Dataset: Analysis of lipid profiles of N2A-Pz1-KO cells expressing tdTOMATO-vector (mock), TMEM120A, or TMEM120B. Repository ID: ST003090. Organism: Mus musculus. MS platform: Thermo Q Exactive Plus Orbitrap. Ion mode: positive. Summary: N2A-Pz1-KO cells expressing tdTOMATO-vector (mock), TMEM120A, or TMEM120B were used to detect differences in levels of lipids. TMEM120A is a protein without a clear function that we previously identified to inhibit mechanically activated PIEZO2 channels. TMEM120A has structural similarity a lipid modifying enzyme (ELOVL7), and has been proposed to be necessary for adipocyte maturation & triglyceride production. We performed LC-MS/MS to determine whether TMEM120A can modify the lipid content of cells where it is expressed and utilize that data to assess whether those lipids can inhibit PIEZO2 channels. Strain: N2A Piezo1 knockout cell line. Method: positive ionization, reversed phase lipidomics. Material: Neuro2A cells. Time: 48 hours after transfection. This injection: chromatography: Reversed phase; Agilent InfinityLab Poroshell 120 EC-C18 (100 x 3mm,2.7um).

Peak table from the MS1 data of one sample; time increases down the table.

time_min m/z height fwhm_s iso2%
17.11 1289.1863 1.8e5 6 44
17.11 369.3615 1.8e5 8 -
17.11 257.2259 1.6e5 19 -
17.13 857.7560 1.0e6 12 19
17.13 796.7746 6.6e5 12 22
17.13 832.8586 2.4e5 12 -
17.13 865.7612 2.3e5 15 -
17.13 982.8630 2.2e5 19 -
17.13 678.6177 2.0e5 11 -
17.13 1294.1423 1.5e5 8 -
17.14 694.6497 9.4e5 11 -
17.14 955.8510 2.1e5 15 -
17.15 860.8058 1.6e6 17 -
17.17 822.7901 1.0e6 13 17
17.17 962.9102 9.4e5 11 19
17.17 948.8944 9.2e5 12 23
17.17 367.3357 5.3e5 14 26
17.18 974.9100 6.0e5 13 -
17.18 954.8473 3.4e5 15 -
17.18 395.3668 2.6e5 12 -
17.21 988.9256 5.6e5 11 25
17.22 909.7870 1.6e6 12 22
17.22 932.8592 1.0e6 15 -
17.22 848.8057 5.9e5 14 20
17.24 697.5889 4.1e5 12 -
17.25 633.5576 2.0e5 9 -
17.27 966.8682 2.0e5 24 -
17.28 285.1536 7.1e5 418 -
17.28 659.5731 6.2e5 10 -
17.28 887.8246 4.6e5 19 -
17.28 720.6649 4.2e5 12 -
17.28 935.8026 4.0e5 13 29
17.28 682.6495 2.0e5 8 -
17.28 706.6491 1.8e5 21 -
17.29 940.8526 5.4e5 19 -
17.29 1000.9256 1.6e5 19 -
17.29 1014.9412 1.5e5 12 -
17.31 866.8165 5.7e5 19 23
17.31 423.3980 3.7e5 10 -
17.31 840.8246 2.5e5 12 -
17.31 1608.5020 1.9e5 7 44
17.31 1603.5463 1.8e5 7 -
17.32 565.5551 8.9e5 14 -
17.32 893.8353 5.3e5 15 -
17.32 874.8212 2.0e5 17 -
17.34 1634.5171 3.4e5 8 57
17.35 793.7638 1.4e6 11 16
17.35 936.8369 3.9e5 13 -
17.35 234.0546 2.3e5 424 -
17.36 819.7791 1.1e6 12 18
17.36 892.8320 8.2e5 19 -
17.36 551.5030 3.1e5 12 -
17.36 1655.5783 2.9e5 8 69
17.38 886.8211 7.0e5 19 -
17.38 591.5706 4.5e5 11 -
17.38 1660.5329 3.5e5 8 60
17.38 1629.5623 3.5e5 8 75
17.38 409.3824 2.2e5 18 -
17.38 479.3922 2.0e5 406 -
17.39 956.8627 4.7e5 14 -
17.39 566.5584 4.0e5 11 -
17.39 577.5185 2.8e5 13 -
17.39 1681.5922 1.6e5 8 69
17.39 923.7638 1.5e5 6 -
17.41 912.8368 7.5e5 14 -
17.41 1686.5465 2.1e5 7 74
17.42 563.5393 1.6e6 14 9
17.42 839.8176 9.9e5 14 -
17.42 918.8474 6.6e5 15 -
17.42 285.1172 5.7e5 411 -
17.42 589.5549 2.5e5 16 -
17.42 836.7639 1.9e5 8 -
17.43 890.8515 9.3e5 14 -
17.43 932.8988 9.2e5 12 -
17.43 648.5764 4.7e5 17 -
17.43 1499.4046 3.2e5 8 48
17.43 1473.3889 1.8e5 11 -
17.43 544.4571 1.8e5 37 -
17.43 1526.4231 1.6e5 12 -
17.45 1963.8629 2.6e5 11 34
17.45 369.1253 1.8e5 4 -
17.45 917.7918 1.5e5 11 -
17.46 946.9148 1.1e6 13 21
17.46 243.2103 9.2e5 4 -
17.46 225.2089 8.9e5 319 41
17.46 537.8787 5.1e5 388 -
17.46 252.2277 4.3e5 25 -
17.46 845.7942 4.1e5 12 -
17.46 370.3400 3.8e5 8 -
17.46 690.6960 2.3e5 18 -
17.46 696.6063 1.6e5 11 -
17.48 369.3377 1.4e6 8 -
17.48 369.3334 6.9e5 8 -
17.48 1305.2169 5.0e5 7 43
17.48 463.3455 4.6e5 210 -
17.48 625.9678 3.7e5 444 -
17.48 266.2434 3.6e5 53 -
17.48 215.1791 3.5e5 13 -
17.48 369.3705 3.4e5 8 -
17.48 621.9734 3.3e5 469 -
17.48 1341.2865 2.3e5 8 -
17.48 687.6768 2.3e5 10 -
17.48 1268.2053 2.1e5 8 -
17.48 1283.2348 2.0e5 10 -
17.48 487.3924 1.9e5 212 -
17.48 455.3873 1.9e5 281 -
17.48 945.8660 1.8e5 17 -
17.49 369.3624 1.4e6 10 40
17.49 369.3402 1.3e6 13 -
17.49 647.5731 1.1e6 18 -
17.49 1026.9944 1.0e6 11 -
17.49 1332.3147 8.4e5 10 -
17.49 257.2259 6.0e5 14 -
17.49 658.6506 5.4e5 13 -
17.49 1293.2175 5.3e5 12 67
17.49 1316.2940 4.5e5 8 -
17.49 219.2104 4.4e5 14 -
17.49 501.4080 4.1e5 99 -
17.49 397.3824 4.1e5 13 -
17.49 247.2416 2.9e5 12 -
17.49 369.3283 2.5e5 10 -
17.49 1010.8945 2.2e5 13 -
17.49 271.2416 2.2e5 14 -
17.49 1962.8586 2.1e5 11 -
17.49 718.6827 2.0e5 14 -
17.49 473.4391 1.8e5 25 -
17.49 387.3807 1.6e5 14 -
17.51 860.8893 1.6e6 13 17
17.51 239.2245 8.0e5 389 -
17.51 520.4358 4.9e5 238 -
17.51 689.6926 4.8e5 16 -
17.51 506.4202 4.4e5 423 -
17.51 313.2884 4.1e5 11 -
17.51 529.4395 3.0e5 147 -
17.51 939.8556 2.9e5 13 -
17.51 1309.2501 2.3e5 11 62
17.51 217.1068 2.1e5 265 -
17.51 516.4267 2.0e5 146 -
17.51 245.2259 1.9e5 12 -
17.51 1337.2695 1.7e5 13 -
17.51 673.6646 1.7e5 14 -
17.51 1995.9181 1.7e5 14 -
17.51 403.2321 1.6e5 318 -
17.52 243.2103 1.0e6 9 -
17.52 824.8056 8.2e5 15 -
17.52 203.1792 5.7e5 12 -
17.52 259.2416 4.5e5 13 -
17.52 430.2585 4.0e5 259 -
17.52 1019.9505 3.9e5 11 -
17.52 233.2260 3.8e5 12 -
17.52 273.2572 3.4e5 13 -
17.52 458.4200 3.3e5 324 -
17.52 944.8627 3.0e5 15 -
17.52 444.2741 3.0e5 168 -
17.52 217.1948 2.6e5 15 -
17.52 299.2729 2.3e5 11 -
17.52 230.0238 2.3e5 197 -
17.52 1956.8171 2.0e5 10 -
17.52 369.5770 1.9e5 10 -
17.52 959.9187 1.7e5 12 -
17.53 1338.2761 1.2e6 14 54
17.53 1332.2359 8.4e5 14 22
17.53 1027.9978 8.0e5 11 -
17.53 679.6259 4.6e5 17 -
17.53 964.9256 4.2e5 11 35
17.53 886.7903 3.7e5 14 -
17.53 229.1948 3.6e5 14 -
17.53 1988.8754 3.0e5 11 -
17.53 1325.2704 2.8e5 12 -
17.53 429.4086 2.7e5 14 -
17.53 676.6501 2.4e5 13 -
17.53 644.6243 2.2e5 13 -
17.53 826.8122 2.0e5 8 -
17.53 1324.1886 1.9e5 12 -
17.53 238.2122 1.9e5 137 -
17.53 213.1903 1.8e5 109 -
17.53 745.7551 1.7e5 12 -
17.55 369.3638 1.3e6 12 -
17.55 696.6647 1.1e6 15 -
17.55 386.3772 5.5e5 11 -
17.55 533.8840 5.0e5 462 -
17.55 287.2728 4.8e5 12 -
17.55 950.9097 4.1e5 11 -
17.55 366.2636 4.0e5 430 -
17.55 301.2885 2.9e5 9 -
17.55 401.3770 2.3e5 12 -
17.55 702.7019 2.3e5 15 -
17.55 972.9308 2.0e5 10 -
17.55 651.6065 1.9e5 15 -
17.55 1298.1727 1.7e5 13 -
17.55 230.2476 1.6e5 163 -
17.55 958.9152 1.6e5 18 -
17.55 269.2471 1.6e5 39 -
17.56 462.3421 1.5e6 255 -
17.56 1319.2333 7.5e5 12 -
17.56 492.4044 6.2e5 303 -
17.56 938.8525 4.0e5 13 -
17.56 472.4357 3.9e5 134 -
17.56 893.7921 3.6e5 16 -
17.56 241.2215 3.2e5 64 -
